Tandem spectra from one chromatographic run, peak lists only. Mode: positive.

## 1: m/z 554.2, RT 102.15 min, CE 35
ProductMz	287.3	299.2	343.4	358.3	402.4	505.5	523.5	535.2	536.2	537.3
rel_int	17	15	10	15	41	25	21	14	50	100

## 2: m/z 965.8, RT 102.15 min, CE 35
ProductMz	294.5	449.0	565.6	720.6	739.3	909.7	947.7	949.0
rel_int	55	100	83	25	64	27	23	18

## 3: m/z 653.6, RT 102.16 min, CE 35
ProductMz	319.6	383.3	384.4	389.3	402.5	478.9	580.5	591.5	636.7	637.5
rel_int	20	14	29	19	24	14	25	23	100	16

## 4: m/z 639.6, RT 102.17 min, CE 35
ProductMz	203.2	283.6	359.1	371.3	389.3	406.9	555.3	604.8	611.9	621.6
rel_int	8	21	10	31	100	39	10	11	19	43

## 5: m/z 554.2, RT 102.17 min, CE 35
ProductMz	221.1	304.4	371.2	403.1	419.2	436.5	519.1	523.2	535.3	537.2
rel_int	22	26	24	16	14	51	45	23	19	100

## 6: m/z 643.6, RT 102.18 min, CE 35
ProductMz	211.2	395.4	405.2	523.0	558.9	574.3	608.6	617.6	627.0	638.6
rel_int	27	17	20	100	38	17	27	30	48	73

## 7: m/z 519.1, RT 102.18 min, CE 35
ProductMz	265.2	281.2	299.0	343.4	415.1	438.0	477.9	500.3	501.6	503.0
rel_int	6	100	10	7	9	6	11	8	7	97

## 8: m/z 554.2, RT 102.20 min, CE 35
ProductMz	332.8	371.2	465.3	477.6	490.2	523.5	534.7	535.5	536.6	537.3
rel_int	13	95	18	24	17	67	49	44	83	100

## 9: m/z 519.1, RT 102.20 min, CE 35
ProductMz	175.3	281.1	296.8	298.8	325.3	333.4	380.5	469.3	501.3	503.1
rel_int	3	100	8	8	4	4	3	4	10	39

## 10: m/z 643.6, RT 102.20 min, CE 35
ProductMz	439.5	508.0	523.3	579.5	591.2	613.5	616.5	627.0
rel_int	43	11	85	11	35	28	36	100

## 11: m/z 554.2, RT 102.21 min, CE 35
ProductMz	227.1	312.5	355.4	371.2	372.0	406.6	419.2	523.3	537.3	538.3
rel_int	6	6	11	13	10	6	5	15	100	12

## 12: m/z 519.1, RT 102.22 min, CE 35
ProductMz	179.1	281.1	298.9	341.4	464.9	467.2	502.9
rel_int	12	76	8	4	12	11	100

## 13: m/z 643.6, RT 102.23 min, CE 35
ProductMz	203.0	223.9	227.3	371.5	444.7	481.7	522.9	549.6	595.5	627.2
rel_int	33	17	18	21	46	20	100	68	15	87

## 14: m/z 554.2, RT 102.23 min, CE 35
ProductMz	315.9	372.1	468.4	487.7	505.5	519.8	523.2	536.2	537.2	538.3
rel_int	8	12	6	7	16	9	16	11	100	15

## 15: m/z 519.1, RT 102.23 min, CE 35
ProductMz	281.0	282.3	408.3	416.1	453.1	455.4	463.7	502.2	504.0	504.6
rel_int	32	38	9	7	7	6	7	12	100	8

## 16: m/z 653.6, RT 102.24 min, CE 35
ProductMz	267.0	339.4	371.2	384.5	401.4	439.3	445.5	636.6	637.2	640.2
rel_int	26	39	30	32	100	55	37	53	72	44

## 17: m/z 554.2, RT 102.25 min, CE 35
ProductMz	287.0	307.2	371.3	372.2	477.1	487.6	505.5	509.2	524.0	537.3
rel_int	9	11	12	22	7	11	23	7	9	100

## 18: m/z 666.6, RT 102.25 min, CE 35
ProductMz	261.2	316.1	397.3	406.3	457.6	567.0	618.5	625.9	636.7	649.6
rel_int	46	33	35	59	78	67	47	74	92	100

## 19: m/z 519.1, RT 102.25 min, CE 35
ProductMz	281.2	282.1	299.4	300.1	322.0	416.2	483.6	489.1	503.4	504.1
rel_int	61	61	8	12	9	9	15	8	26	100

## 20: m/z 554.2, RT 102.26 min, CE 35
ProductMz	197.9	372.8	482.9	485.2	489.5	514.3	520.6	537.6	538.6	539.5
rel_int	34	100	36	32	36	37	48	66	87	97

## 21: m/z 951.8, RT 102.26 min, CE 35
ProductMz	373.3	490.1	685.4	728.4	831.2	831.9	909.0	936.5	937.7	938.4
rel_int	20	19	46	16	24	22	18	57	100	16

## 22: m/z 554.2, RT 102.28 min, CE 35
ProductMz	353.4	371.1	462.8	465.2	505.1	521.2	525.6	537.3	538.3	539.2
rel_int	47	52	60	73	58	100	62	77	65	46

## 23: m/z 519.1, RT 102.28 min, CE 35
ProductMz	281.1	282.2	298.7	341.5	369.4	450.1	459.7	474.3	483.8	503.9
rel_int	22	58	12	7	17	16	12	8	15	100

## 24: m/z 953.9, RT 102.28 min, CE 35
ProductMz	418.3	431.9	450.0	490.2	664.2	702.2	832.4	878.5	905.1	937.7
rel_int	28	15	64	35	41	21	100	26	67	27

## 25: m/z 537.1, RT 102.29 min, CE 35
ProductMz	180.1	268.2	286.8	291.5	299.4	404.6	460.4	491.3	505.6	518.2
rel_int	28	47	100	70	40	43	54	78	28	42

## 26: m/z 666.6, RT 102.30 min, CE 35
ProductMz	221.3	385.1	389.1	398.1	406.8	464.7	609.8	621.1	626.4	649.4
rel_int	32	25	64	19	64	14	42	13	39	100

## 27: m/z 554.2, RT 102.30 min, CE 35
ProductMz	227.3	348.6	373.1	386.9	438.9	493.4	525.2	537.5	538.6	539.5
rel_int	58	43	100	38	38	36	48	62	67	62

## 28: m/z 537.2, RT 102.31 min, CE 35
ProductMz	186.0	239.3	296.5	299.2	431.3	487.4	501.0	506.6	518.4	519.4
rel_int	58	50	49	54	57	75	53	90	100	57

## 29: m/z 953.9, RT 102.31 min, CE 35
ProductMz	397.2	414.5	447.6	689.4	698.0	788.3	832.3	936.0	938.0	953.8
rel_int	18	19	29	35	66	26	29	70	28	100

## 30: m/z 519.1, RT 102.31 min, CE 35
ProductMz	267.0	281.2	282.2	283.2	298.8	336.9	429.3	484.2	503.8	505.0
rel_int	8	19	50	41	5	7	5	6	11	100

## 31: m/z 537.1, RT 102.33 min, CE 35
ProductMz	235.1	278.8	281.4	423.2	487.5	491.0	491.6	495.9	505.5	518.2
rel_int	14	27	46	62	44	29	48	100	48	57

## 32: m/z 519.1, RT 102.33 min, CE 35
ProductMz	161.2	281.2	282.9	296.5	321.6	417.0	443.1	488.8	502.5	505.1
rel_int	21	79	100	7	13	20	11	8	15	71

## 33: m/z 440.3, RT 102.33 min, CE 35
ProductMz	130.9	177.3	214.8	229.0	299.4	386.8	395.2	404.9	422.3	423.5
rel_int	16	20	24	23	29	22	54	43	100	44

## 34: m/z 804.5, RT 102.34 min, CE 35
ProductMz	225.1	294.8	329.4	443.1	445.4	521.6	655.2	755.6	785.6	787.3
rel_int	67	24	87	65	25	23	34	51	43	100

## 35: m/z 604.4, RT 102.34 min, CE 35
ProductMz	207.3	303.6	359.5	381.4	441.4	459.0	487.3	555.4	558.3	572.2
rel_int	20	39	25	21	100	33	47	18	26	18

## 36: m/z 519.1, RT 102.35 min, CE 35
ProductMz	281.2	282.1	283.2	283.9	328.2	486.4	490.0	502.5	503.1	505.0
rel_int	50	45	40	17	21	23	17	21	34	100

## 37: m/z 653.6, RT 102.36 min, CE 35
ProductMz	257.2	299.2	345.4	354.1	375.3	381.6	390.2	411.1	549.4	605.4
rel_int	39	100	85	47	44	39	46	73	65	72

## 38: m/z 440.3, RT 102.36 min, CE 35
ProductMz	149.2	176.9	191.0	325.2	341.5	380.8	391.1	404.9	422.1	423.3
rel_int	89	43	100	28	64	68	29	48	69	43

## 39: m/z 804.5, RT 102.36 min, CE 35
ProductMz	313.4	341.2	373.4	415.5	683.1	743.4	745.0	745.7	786.7	787.4
rel_int	10	16	11	10	21	14	15	23	17	100

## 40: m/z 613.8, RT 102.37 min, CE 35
ProductMz	277.4	299.2	357.2	412.6	499.2	525.3	559.4	567.5	595.7	596.4
rel_int	45	17	40	33	24	26	54	26	100	39

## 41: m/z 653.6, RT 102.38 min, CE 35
ProductMz	219.2	383.3	384.5	458.6	510.0	540.9	598.5	610.4	636.8	637.5
rel_int	22	73	32	37	31	24	26	32	100	36

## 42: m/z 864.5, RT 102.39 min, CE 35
ProductMz	329.4	419.3	439.6	440.9	655.6	703.9	743.5	759.8	805.2	847.4
rel_int	11	44	15	10	16	17	30	20	14	100

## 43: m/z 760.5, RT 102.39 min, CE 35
ProductMz	222.9	415.1	445.4	476.9	611.5	639.3	699.3	715.9	743.0	743.6
rel_int	47	48	68	53	46	76	32	30	100	56

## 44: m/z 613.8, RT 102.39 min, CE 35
ProductMz	223.5	280.2	359.4	481.1	491.5	524.7	554.1	577.4	583.5	596.1
rel_int	54	41	100	43	52	92	59	65	62	99

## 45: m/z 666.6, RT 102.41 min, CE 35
ProductMz	336.9	416.3	495.4	553.7	567.6	575.5	630.6	631.5	648.3	649.5
rel_int	37	43	16	20	100	16	35	14	20	22

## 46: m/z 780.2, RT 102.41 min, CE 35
ProductMz	387.4	445.0	471.3	523.7	670.0	704.3	726.9	737.3	763.0
rel_int	53	67	30	16	37	69	100	20	97

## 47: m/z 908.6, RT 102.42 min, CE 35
ProductMz	329.4	337.0	523.4	626.9	693.9	786.9	787.7	838.6	890.1	891.3
rel_int	50	38	65	87	32	100	76	41	27	71

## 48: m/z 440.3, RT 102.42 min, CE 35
ProductMz	245.4	321.4	352.3	353.4	373.0	394.1	405.2	409.3	421.1	422.2
rel_int	16	14	12	22	20	17	12	33	21	100

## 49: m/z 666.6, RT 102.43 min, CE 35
ProductMz	327.3	395.5	432.5	439.5	557.0	560.4	587.2	596.4	616.6	625.1
rel_int	36	41	100	27	81	15	35	45	50	43

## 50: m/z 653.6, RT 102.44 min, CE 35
ProductMz	247.2	297.1	383.3	385.4	389.4	407.1	582.9	600.0	635.7	645.4
rel_int	21	20	100	17	50	20	18	18	70	29

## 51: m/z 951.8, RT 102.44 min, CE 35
ProductMz	400.0	697.9	735.4	769.6	933.6	936.0
rel_int	20	20	8	15	23	100

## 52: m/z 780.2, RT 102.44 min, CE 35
ProductMz	312.7	331.4	339.2	500.6	522.9	737.3
rel_int	100	52	36	77	77	49

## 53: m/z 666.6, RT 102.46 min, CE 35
ProductMz	305.0	478.2	554.5	571.8	577.5	612.5	617.6	635.6	647.2	648.5
rel_int	18	25	40	17	42	28	100	59	31	82

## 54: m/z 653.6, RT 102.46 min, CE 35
ProductMz	265.3	323.8	369.5	377.9	383.3	458.5	583.5	591.7	599.8	635.6
rel_int	10	12	7	9	47	15	9	9	30	100

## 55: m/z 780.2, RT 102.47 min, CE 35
ProductMz	361.3	371.2	464.6	465.4	466.4	482.6	571.5	643.8	727.0	780.2
rel_int	34	15	18	25	26	22	32	23	100	52

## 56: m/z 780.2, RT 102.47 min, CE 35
ProductMz	422.1	482.4	496.9	507.4	639.0	670.5	713.7	731.6	749.5	763.0
rel_int	46	50	89	55	52	92	95	82	84	100

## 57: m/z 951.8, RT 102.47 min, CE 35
ProductMz	665.7	697.1	724.3	806.5	905.2	933.8	935.7	951.8
rel_int	42	15	10	27	12	37	100	41

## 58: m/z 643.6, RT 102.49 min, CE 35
ProductMz	282.1	376.1	487.2	495.2	573.1	576.5	585.0	612.3	613.5	625.6
rel_int	34	25	21	30	57	34	21	100	25	70

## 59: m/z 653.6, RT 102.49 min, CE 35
ProductMz	228.9	319.2	383.3	389.2	401.2	407.3	443.4	515.5	604.8	635.6
rel_int	32	17	100	20	25	18	53	33	19	71

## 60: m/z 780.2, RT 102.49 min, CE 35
ProductMz	311.1	436.1	500.9	590.3	659.2	702.5	727.7	728.4
rel_int	100	17	33	11	57	53	70	72

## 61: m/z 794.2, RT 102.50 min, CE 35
ProductMz	325.1	355.3	357.0	364.4	371.1	488.9	504.9	510.0	562.9	727.1
rel_int	22	21	40	35	40	100	23	21	70	45

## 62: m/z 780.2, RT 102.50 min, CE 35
ProductMz	381.5	397.2	456.8	501.6	525.4	728.6	735.2	750.6	764.1	765.0
rel_int	74	54	50	36	59	40	100	98	47	72

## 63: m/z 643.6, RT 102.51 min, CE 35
ProductMz	176.3	266.8	314.8	395.2	404.7	434.2	495.6	568.5	583.5	598.0
rel_int	45	83	27	63	87	42	20	74	100	51

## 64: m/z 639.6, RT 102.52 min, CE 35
ProductMz	249.3	369.4	371.3	389.3	551.4	557.5	569.5	596.6	608.6	621.5
rel_int	27	39	21	70	18	19	25	17	69	100

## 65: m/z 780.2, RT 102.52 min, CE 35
ProductMz	334.3	371.3	461.4	503.4	508.8	549.6	674.1	675.6	727.5	762.8
rel_int	37	54	33	40	70	83	85	100	77	41

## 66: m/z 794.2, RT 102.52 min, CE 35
ProductMz	293.3	371.2	445.2	475.1	578.9	619.6	637.3	727.1	744.5	793.9
rel_int	17	14	22	20	46	19	21	100	29	47

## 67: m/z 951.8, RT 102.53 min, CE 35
ProductMz	363.2	433.6	499.8	530.9	747.5	764.5	893.1	935.8
rel_int	3	5	5	5	7	4	5	100

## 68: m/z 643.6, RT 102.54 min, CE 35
ProductMz	288.2	334.7	374.9	393.0	568.3	584.4	605.2	612.3	624.6	626.1
rel_int	17	26	19	13	30	25	23	26	39	100

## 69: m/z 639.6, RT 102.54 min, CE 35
ProductMz	226.3	369.2	371.3	386.5	387.3	389.4	407.2	467.6	590.5	621.5
rel_int	18	14	21	15	16	81	15	15	26	100

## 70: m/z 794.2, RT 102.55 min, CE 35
ProductMz	327.0	354.9	430.7	445.2	487.2	489.0	504.9	579.1	727.0	776.6
rel_int	21	11	10	12	13	28	12	14	100	12

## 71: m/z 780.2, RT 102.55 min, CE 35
ProductMz	273.2	455.2	548.1	569.2	595.4	656.8	667.2	679.5	685.8	737.9
rel_int	44	35	60	33	68	100	63	12	17	42

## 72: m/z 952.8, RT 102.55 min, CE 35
ProductMz	329.3	366.1	566.5	611.2	653.6	697.6	831.5	935.4	936.9	952.9
rel_int	64	15	27	17	17	24	39	100	95	29

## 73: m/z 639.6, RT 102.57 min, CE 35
ProductMz	205.3	369.5	371.4	389.4	420.2	425.4	620.6	621.5	622.5	637.3
rel_int	32	29	46	95	41	31	26	100	50	25

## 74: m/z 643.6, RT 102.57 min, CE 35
ProductMz	284.9	288.4	336.5	389.5	486.6	523.2	595.0	609.1	613.2	626.3
rel_int	36	37	37	33	32	100	47	83	73	43

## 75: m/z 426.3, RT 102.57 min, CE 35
ProductMz	212.3	213.2	341.6	376.3	376.9	388.3	394.7	399.5	408.1	409.3
rel_int	15	30	23	15	15	30	35	24	100	26

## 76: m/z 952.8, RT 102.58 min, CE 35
ProductMz	442.1	611.2	831.4	844.7	860.0	885.7	935.5	936.8	937.5	952.6
rel_int	20	6	20	15	7	18	11	100	22	18

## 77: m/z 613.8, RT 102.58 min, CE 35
ProductMz	225.2	269.1	287.0	318.9	349.3	355.9	358.3	546.3	555.5	595.3
rel_int	48	60	45	39	39	100	75	36	69	62

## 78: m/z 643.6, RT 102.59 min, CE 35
ProductMz	371.0	393.9	505.7	523.0	567.8	584.6	587.9	595.4	626.7	627.3
rel_int	19	25	25	44	20	19	17	16	100	42

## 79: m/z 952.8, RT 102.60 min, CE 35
ProductMz	355.4	630.4	662.0	668.9	831.4	847.2	885.9	917.6	935.1	936.8
rel_int	5	15	17	8	33	8	7	6	16	100

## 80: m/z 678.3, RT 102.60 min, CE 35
ProductMz	210.3	432.6	473.3	588.9	619.3	622.8	641.4	660.1	661.3
rel_int	5	4	5	17	4	4	4	17	100

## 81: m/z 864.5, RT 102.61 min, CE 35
ProductMz	251.1	329.2	370.8	463.4	643.7	720.7	743.4	784.5	803.6	847.3
rel_int	9	7	7	6	6	6	16	4	5	100

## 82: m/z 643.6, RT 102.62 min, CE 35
ProductMz	207.1	384.3	541.8	555.7	559.9	580.7	591.2	609.6	626.9	627.5
rel_int	24	35	25	45	43	32	69	100	70	58

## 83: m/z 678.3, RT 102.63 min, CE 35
ProductMz	292.5	438.5	505.6	590.4	621.3	633.5	660.0	660.6	661.2
rel_int	5	4	3	4	12	3	4	13	100

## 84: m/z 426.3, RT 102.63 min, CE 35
ProductMz	203.2	310.1	315.3	334.7	357.3	395.1	408.2	409.3	418.1
rel_int	7	6	10	22	17	100	55	17	12

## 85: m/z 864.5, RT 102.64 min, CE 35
ProductMz	248.2	353.2	363.4	494.3	619.8	743.2	788.7	829.1	847.3	864.8
rel_int	21	12	15	12	18	31	36	33	100	19

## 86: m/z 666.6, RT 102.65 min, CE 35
ProductMz	387.0	407.4	437.2	500.4	536.9	608.4	610.0	621.2	635.6	649.7
rel_int	19	37	15	16	32	42	16	40	30	100

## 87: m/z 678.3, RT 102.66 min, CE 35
ProductMz	474.4	475.5	507.5	565.9	589.3	619.4	661.2
rel_int	5	18	4	5	7	4	100

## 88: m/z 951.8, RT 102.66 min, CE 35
ProductMz	255.2	311.1	419.4	449.0	593.5	672.1	848.8	894.6	936.5	937.7
rel_int	22	13	20	15	12	22	62	25	100	97

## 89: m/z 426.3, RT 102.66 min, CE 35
ProductMz	132.9	207.2	366.6	377.2	381.1	385.1	390.8	400.3	408.2	408.8
rel_int	27	17	100	25	73	40	36	26	46	16

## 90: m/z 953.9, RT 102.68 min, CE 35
ProductMz	304.8	316.3	446.3	698.1	854.8	877.5	935.9	936.9	937.9	954.1
rel_int	42	34	36	46	40	23	32	100	39	72

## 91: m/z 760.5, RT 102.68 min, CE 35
ProductMz	315.7	372.7	441.3	551.2	573.8	639.3	671.0	699.0	711.6	743.1
rel_int	7	10	7	14	26	34	9	12	8	100

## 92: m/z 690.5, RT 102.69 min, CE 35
ProductMz	229.3	271.5	357.2	375.4	435.0	504.7	568.1	643.6	672.8	673.7
rel_int	46	51	56	45	100	88	68	91	73	93

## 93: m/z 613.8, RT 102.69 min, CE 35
ProductMz	295.7	298.3	357.0	374.6	390.1	469.5	492.0	525.4	595.4	596.2
rel_int	42	44	57	40	44	77	42	61	84	100

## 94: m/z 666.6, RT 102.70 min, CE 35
ProductMz	286.2	311.2	337.5	373.6	407.1	522.6	530.8	571.6	582.5	648.7
rel_int	24	100	79	30	28	9	12	13	10	74

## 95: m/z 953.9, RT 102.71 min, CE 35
ProductMz	460.7	478.3	540.8	882.9	899.5	918.7	936.1	936.9	938.0	954.1
rel_int	23	26	58	15	19	47	56	54	100	34

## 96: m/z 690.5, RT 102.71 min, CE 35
ProductMz	343.6	406.3	446.0	477.5	568.6	609.2	627.5	630.7	654.0	671.4
rel_int	100	56	40	84	46	83	76	46	51	57

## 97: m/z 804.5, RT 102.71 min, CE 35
ProductMz	373.3	382.9	423.3	755.8	785.6	787.3
rel_int	38	90	65	61	100	67

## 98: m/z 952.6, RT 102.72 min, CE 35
ProductMz	477.0	502.0	787.3	831.2	935.7	936.8
rel_int	20	5	44	7	100	11

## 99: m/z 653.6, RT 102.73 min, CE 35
ProductMz	200.7	355.9	374.5	383.1	383.7	390.5	600.6	623.3	636.6	637.6
rel_int	27	55	43	27	41	20	20	18	54	100

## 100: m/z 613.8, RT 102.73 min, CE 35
ProductMz	266.8	330.2	351.2	357.1	358.1	398.2	564.3	582.0	596.3	597.4
rel_int	44	23	38	40	53	34	68	35	100	24

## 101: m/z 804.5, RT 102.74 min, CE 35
ProductMz	287.2	396.9	463.3	491.8	551.6	563.4	590.5	772.2	787.5	804.6
rel_int	43	17	41	66	34	37	34	45	100	82

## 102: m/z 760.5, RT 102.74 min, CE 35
ProductMz	225.2	253.0	339.5	373.4	380.3	639.0	711.5	713.9	715.0	743.3
rel_int	19	13	23	17	13	11	11	23	14	100

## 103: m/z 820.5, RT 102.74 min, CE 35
ProductMz	245.3	533.3	567.5	624.8	670.9	683.3	699.3	759.2	785.0	803.3
rel_int	11	14	28	7	4	9	63	17	9	100

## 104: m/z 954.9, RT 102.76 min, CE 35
ProductMz	400.1	639.2	824.7	840.8	853.8	936.0	936.9	938.8	954.8
rel_int	100	41	37	36	47	25	33	51	33

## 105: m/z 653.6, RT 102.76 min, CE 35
ProductMz	189.3	331.4	369.6	383.3	407.6	525.6	565.2	605.1	636.5	637.4
rel_int	29	60	60	33	29	28	36	100	93	77

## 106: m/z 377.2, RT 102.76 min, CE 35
ProductMz	126.6	153.0	156.0	239.1	315.1	333.3	342.9	359.3
rel_int	4	11	100	10	9	3	7	12

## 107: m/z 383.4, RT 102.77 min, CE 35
ProductMz	154.2	213.1	266.1	267.4	282.5	284.5	299.9	312.5	352.3	365.1
rel_int	8	10	6	7	10	12	12	24	100	8

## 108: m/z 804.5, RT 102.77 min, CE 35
ProductMz	399.3	439.8	486.3	551.5	655.3	683.3	730.3	769.3	785.3	787.3
rel_int	17	16	11	12	9	16	14	9	21	100

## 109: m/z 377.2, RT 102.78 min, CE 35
ProductMz	149.2	156.1	319.4	359.7
rel_int	8	100	16	9

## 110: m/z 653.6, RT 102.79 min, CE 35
ProductMz	201.1	355.1	371.4	383.3	569.5	570.3	599.8	605.4	636.6	637.3
rel_int	41	37	100	73	43	41	49	92	50	50

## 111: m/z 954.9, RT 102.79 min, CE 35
ProductMz	466.2	531.3	740.4	829.8	858.7	910.9	935.8	937.0	938.1	939.0
rel_int	16	26	10	16	38	27	26	41	100	18

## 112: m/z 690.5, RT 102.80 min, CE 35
ProductMz	353.4	406.5	415.4	452.5	473.3	583.0	612.7	641.0	641.8	673.5
rel_int	54	20	68	29	34	25	35	27	22	100

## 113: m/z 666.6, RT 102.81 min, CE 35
ProductMz	311.7	313.4	397.7	476.4	523.6	603.6	628.3	647.4	648.5	649.6
rel_int	27	22	17	20	61	33	38	38	41	100

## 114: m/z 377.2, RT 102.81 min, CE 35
ProductMz	156.0	305.4	326.9	358.4
rel_int	100	4	5	5

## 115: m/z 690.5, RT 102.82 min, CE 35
ProductMz	283.2	284.9	421.4	568.7	588.5	602.0	609.0	630.7	640.7
rel_int	86	94	21	100	40	55	29	27	79

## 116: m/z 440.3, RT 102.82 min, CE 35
ProductMz	147.1	260.1	284.5	357.2	366.1	372.7	405.3	409.4	421.7	422.4
rel_int	19	34	11	27	45	19	10	42	54	100

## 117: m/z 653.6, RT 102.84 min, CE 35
ProductMz	227.0	228.9	315.6	323.8	329.5	331.2	352.4	389.4	634.8	635.6
rel_int	56	43	19	23	21	24	100	26	59	100

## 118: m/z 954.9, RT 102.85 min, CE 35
ProductMz	395.9	699.7	789.4	936.7	937.7
rel_int	16	13	100	27	19

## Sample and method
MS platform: LTQ-FT (Thermo Fisher Scientific)
This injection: a blank or control run
Title: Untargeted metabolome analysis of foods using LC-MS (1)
